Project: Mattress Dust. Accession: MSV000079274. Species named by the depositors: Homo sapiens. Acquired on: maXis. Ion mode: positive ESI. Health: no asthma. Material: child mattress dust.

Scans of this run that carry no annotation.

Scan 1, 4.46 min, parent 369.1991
103.072 <12>;
366.685 <15>;
369.197 <100>

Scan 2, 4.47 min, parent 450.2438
133.085 <6>;
144.075 <5>;
177.112 <8>;
221.134 <3>;
447.234 <6>;
447.733 <9>;
448.236 <3>;
450.244 <100>

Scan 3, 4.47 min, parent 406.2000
133.085 <7>;
177.108 <10>;
261.134 <13>;
277.093 <9>;
305.157 <18>;
331.170 <11>;
349.182 <27>;
375.196 <9>;
376.200 <8>;
393.210 <42>;
394.214 <7>;
406.199 <100>

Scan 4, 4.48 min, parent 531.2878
133.085 <5>;
177.114 <3>;
217.105 <4>;
261.126 <4>;
349.179 <4>;
437.231 <9>;
438.221 <4>;
449.253 <3>;
481.260 <5>;
526.271 <3>;
528.278 <6>;
528.780 <15>;
529.291 <8>;
531.287 <100>

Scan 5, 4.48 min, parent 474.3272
472.256 <100>;
472.758 <68>

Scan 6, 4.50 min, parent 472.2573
131.069 <1>;
133.085 <4>;
134.087 <1>;
144.077 <3>;
145.020 <1>;
166.088 <1>;
177.112 <6>;
188.102 <1>;
189.043 <1>;
196.086 <1>;
199.097 <1>;
218.098 <1>;
221.140 <1>;
233.070 <1>;
240.113 <1>;
251.079 <1>;
277.097 <1>;
284.136 <1>;
321.119 <1>;
365.144 <1>;
419.234 <1>;
447.233 <1>;
447.737 <1>;
448.231 <1>;
469.247 <6>;
469.750 <6>;
470.253 <1>;
472.257 <100>

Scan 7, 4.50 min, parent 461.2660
124.080 <15>;
133.083 <91>;
144.074 <48>;
177.112 <100>;
221.137 <38>;
287.141 <15>;
305.160 <14>;
375.193 <19>;
419.230 <18>

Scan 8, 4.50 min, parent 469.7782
102.066 <13>;
131.071 <14>;
133.086 <100>;
144.075 <52>;
161.064 <22>;
166.089 <27>;
174.072 <14>;
177.112 <64>;
188.103 <20>;
189.043 <17>;
196.086 <19>;
207.053 <24>;
218.094 <27>;
221.136 <45>;
233.069 <34>;
240.110 <21>;
251.078 <17>;
262.122 <16>;
277.096 <20>;
287.148 <15>;
321.121 <17>;
331.172 <16>;
337.176 <16>;
447.240 <15>;
447.738 <20>;
448.224 <13>

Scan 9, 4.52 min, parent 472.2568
133.086 <5>;
144.077 <7>;
177.110 <3>;
221.136 <3>;
233.073 <4>;
447.232 <2>;
469.249 <5>;
469.752 <4>;
472.257 <100>

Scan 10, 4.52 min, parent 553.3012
177.112 <2>;
233.069 <2>;
277.091 <2>;
305.161 <2>;
321.131 <2>;
361.171 <2>;
393.209 <2>;
405.209 <2>;
437.235 <5>;
449.233 <2>;
481.262 <3>;
493.259 <4>;
525.285 <2>;
537.286 <3>;
550.292 <9>;
550.791 <13>;
551.298 <4>;
553.299 <100>

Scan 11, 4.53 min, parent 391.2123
149.023 <13>;
391.211 <100>

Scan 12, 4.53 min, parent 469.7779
102.064 <45>;
102.090 <26>;
133.084 <100>;
144.076 <50>;
177.111 <48>;
188.098 <38>;
189.041 <36>;
277.093 <29>;
306.147 <26>
